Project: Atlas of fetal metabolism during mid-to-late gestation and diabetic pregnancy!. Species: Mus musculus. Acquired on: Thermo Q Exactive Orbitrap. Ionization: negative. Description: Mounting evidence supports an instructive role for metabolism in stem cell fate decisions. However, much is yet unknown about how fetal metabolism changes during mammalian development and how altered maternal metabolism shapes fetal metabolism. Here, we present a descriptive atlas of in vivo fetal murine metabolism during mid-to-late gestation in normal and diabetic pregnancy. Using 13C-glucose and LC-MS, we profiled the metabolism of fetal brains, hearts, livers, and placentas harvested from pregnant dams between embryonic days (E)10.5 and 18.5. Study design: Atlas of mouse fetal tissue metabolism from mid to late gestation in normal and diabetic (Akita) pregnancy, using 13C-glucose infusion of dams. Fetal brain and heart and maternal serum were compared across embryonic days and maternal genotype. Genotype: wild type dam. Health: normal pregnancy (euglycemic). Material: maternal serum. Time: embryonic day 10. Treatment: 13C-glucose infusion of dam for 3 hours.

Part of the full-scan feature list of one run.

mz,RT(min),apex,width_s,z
236.9201,11.53,3.1e4,46,-
252.9230,11.53,2.9e4,77,-
214.9382,11.53,2.5e4,49,-
134.9238,11.53,1.4e4,56,-
118.9499,11.59,1.1e5,63,-
140.9765,11.59,9.5e4,60,-
196.9274,11.59,5.5e4,56,-
248.0222,11.59,4.1e4,21,-
134.9714,11.59,3.8e4,53,-
194.9387,11.59,3.8e4,56,-
260.8911,11.59,2.4e4,46,-
274.9052,11.59,1.6e4,49,-
194.9507,11.59,1.5e4,53,-
220.8983,11.59,1.4e4,53,-
316.0433,11.59,1.4e4,56,-
188.9378,11.65,1.7e5,53,-
158.9424,11.65,1.3e5,56,-
204.9117,11.65,8.0e4,46,-
206.9484,11.65,6.2e4,49,-
136.9605,11.65,6.0e4,67,-
250.9465,11.65,5.7e4,60,-
264.9072,11.65,3.2e4,42,-
182.9955,11.65,3.2e4,49,-
312.0098,11.65,2.9e4,42,-
294.9028,11.65,2.7e4,46,-
238.9091,11.65,2.1e4,53,-
190.9879,11.65,2.1e4,45,-
467.9556,11.65,1.8e4,73,-
258.9023,11.65,1.7e4,46,-
167.9426,11.65,1.4e4,53,-
351.0105,11.65,1.4e4,53,-
183.0281,11.71,1.0e5,87,-
228.9305,11.71,8.8e4,46,-
224.9144,11.71,8.7e4,50,-
250.0354,11.71,8.5e4,90,-
328.9235,11.71,5.4e4,53,1
286.0119,11.71,3.9e4,60,-
290.0280,11.71,3.5e4,46,-
244.9045,11.71,3.4e4,46,-
185.0265,11.71,3.2e4,111,-
180.9506,11.71,3.2e4,63,-
162.9588,11.71,2.3e4,32,-
272.0175,11.71,2.3e4,50,-
307.9938,11.71,2.1e4,46,-
398.8710,11.71,1.7e4,32,-
310.8763,11.71,1.5e4,32,-
171.9585,11.71,1.4e4,50,-
234.9311,11.71,1.4e4,46,-
377.9812,11.71,1.3e4,28,-
184.9662,11.77,1.1e5,104,-
182.9302,11.77,5.5e4,18,-
174.9163,11.77,2.9e4,53,-
254.9179,11.77,2.9e4,50,-
240.8884,11.77,2.4e4,46,-
358.8777,11.77,2.2e4,32,-
400.8593,11.77,1.9e4,25,-
360.8862,11.77,1.8e4,28,-
378.8780,11.77,1.7e4,36,-
178.9017,11.77,1.6e4,59,-
394.0761,11.77,1.5e4,18,-
336.8676,11.77,1.4e4,32,-
138.9398,11.83,5.4e4,63,-
320.8940,11.83,5.3e4,35,-
314.8849,11.83,3.2e4,49,-
300.9014,11.83,1.9e4,46,-
360.8674,11.83,1.8e4,39,-
392.8616,11.83,1.4e4,46,-
323.1445,11.83,1.4e4,18,-
357.0254,11.95,3.1e4,38,-
153.0652,11.95,2.7e4,24,-
327.0300,11.95,2.5e4,17,-
303.0115,11.95,1.7e4,31,-
138.9088,11.95,1.7e4,45,-
287.0377,12.01,7.2e4,34,-
246.9904,12.01,3.8e4,17,-
307.0276,12.01,2.6e4,31,-
374.1325,12.01,1.3e4,31,-
269.0719,12.06,1.0e5,27,-
291.0538,12.06,9.0e4,31,-
427.0062,12.06,5.6e4,31,-
223.0865,12.06,5.1e4,31,-
267.0353,12.06,4.7e4,27,-
195.9042,12.06,4.3e4,41,-
343.0325,12.06,3.6e4,27,-
305.0614,12.06,3.5e4,39,-
165.0627,12.06,3.3e4,21,-
114.9324,12.06,3.0e4,45,-
445.0168,12.06,2.9e4,24,-
435.1214,12.06,2.7e4,21,-
476.1427,12.06,2.6e4,24,-
574.0680,12.06,2.5e4,21,-
301.0639,12.06,2.1e4,27,-
615.0930,12.06,1.9e4,17,-
475.1331,12.06,1.9e4,21,-
230.0745,12.06,1.8e4,21,-
196.8930,12.06,1.7e4,38,-
459.1405,12.06,1.7e4,21,-
428.9936,12.06,1.6e4,17,-
265.0559,12.12,5.5e5,24,1
319.0618,12.12,3.9e5,21,1
237.1231,12.12,3.5e5,382,1
229.0791,12.12,2.9e5,21,1
194.9043,12.12,2.7e5,89,-
169.0966,12.12,2.3e5,31,1
353.1765,12.12,1.7e5,17,1
251.0612,12.12,1.5e5,27,1
433.1425,12.12,1.5e5,21,1
291.2025,12.12,1.3e5,17,1
241.0848,12.12,1.2e5,24,-
145.0777,12.12,1.1e5,14,-
243.0738,12.12,1.1e5,21,-
145.0493,12.12,9.6e4,20,-
419.1480,12.12,8.4e4,21,-
145.1427,12.12,8.2e4,21,-
145.0918,12.12,7.8e4,14,-
145.0905,12.12,7.2e4,17,-
146.0936,12.12,7.1e4,17,-
397.1659,12.12,7.1e4,21,-
334.1402,12.12,6.9e4,24,-
145.1024,12.12,6.8e4,14,-
481.2705,12.12,6.3e4,14,-
351.1812,12.12,5.9e4,21,-
117.9270,12.12,5.8e4,48,-
356.1843,12.12,5.8e4,21,-
145.1146,12.12,5.5e4,17,-
245.0532,12.12,5.2e4,21,-
281.0297,12.12,5.1e4,24,-
329.1579,12.12,4.9e4,17,-
385.0144,12.12,4.6e4,24,-
423.0353,12.12,4.1e4,21,-
199.0682,12.12,3.9e4,21,-
447.0058,12.12,3.8e4,27,-
154.0603,12.12,3.5e4,27,-
115.9190,12.12,3.3e4,21,-
145.0888,12.12,3.2e4,14,-
145.1204,12.12,3.1e4,17,-
327.0479,12.12,3.1e4,24,-
449.1165,12.12,3.1e4,21,-
413.1386,12.12,3.0e4,21,-
145.0852,12.12,3.0e4,14,-
245.0221,12.12,2.8e4,21,-
201.0631,12.12,2.8e4,21,-
601.2295,12.12,2.6e4,14,-
118.0492,12.12,2.6e4,111,-
367.0399,12.12,2.6e4,24,-
455.1249,12.12,2.5e4,27,-
591.1220,12.12,2.5e4,17,-
479.2754,12.12,2.4e4,14,-
524.9828,12.12,2.3e4,27,-
181.0575,12.12,2.2e4,21,-
143.0808,12.12,2.1e4,27,-
325.1603,12.12,2.1e4,17,-
369.1503,12.12,2.0e4,17,-
397.0388,12.12,1.9e4,17,-
377.1602,12.12,1.8e4,17,-
251.9615,12.12,1.8e4,42,-
156.0651,12.12,1.7e4,362,-
587.2341,12.12,1.6e4,14,-
188.0915,12.12,1.6e4,59,-
285.0148,12.12,1.5e4,21,-
535.1256,12.12,1.5e4,14,-
316.8880,12.12,1.4e4,132,-
345.0580,12.17,8.5e4,24,-
349.0296,12.17,3.1e4,27,-
293.1747,12.17,3.1e4,385,-
184.9849,12.17,3.1e4,51,-
425.0233,12.17,2.1e4,21,-
457.0177,12.17,2.1e4,24,-
417.1527,12.17,2.0e4,21,-
351.0182,12.17,1.8e4,24,-
344.0616,12.17,1.8e4,21,-
595.0926,12.17,1.7e4,17,-
118.9252,12.17,1.5e4,68,-
126.0544,12.17,1.4e4,362,-
192.9100,12.17,1.4e4,93,-
278.9193,12.23,4.7e4,59,-
356.8964,12.23,3.0e4,87,-
389.0219,12.23,2.5e4,31,-
504.9835,12.23,1.9e4,27,-
379.0407,12.23,1.7e4,31,-
94.9544,12.23,1.4e4,41,-
466.9986,12.29,3.0e4,34,-
260.9088,12.29,2.0e4,73,-
448.9877,12.29,1.5e4,31,-
440.8698,12.29,1.5e4,146,-
488.9803,12.29,1.3e4,31,-
94.9914,12.34,1.0e5,52,-
95.0033,12.34,1.9e4,200,-
276.9305,12.40,1.4e5,164,-
228.9305,12.40,3.0e4,20,-
200.9406,12.40,2.9e4,304,-
338.8851,12.40,1.9e4,80,-
300.9089,12.40,1.4e4,17,-
182.9372,12.46,1.0e5,62,-
341.1901,12.51,6.7e4,21,-
173.1260,12.51,5.2e4,17,-
182.9298,12.51,4.8e4,44,-
182.9558,12.57,8.7e4,133,-
184.9676,12.57,5.2e4,20,-
315.0436,12.57,4.6e4,31,-
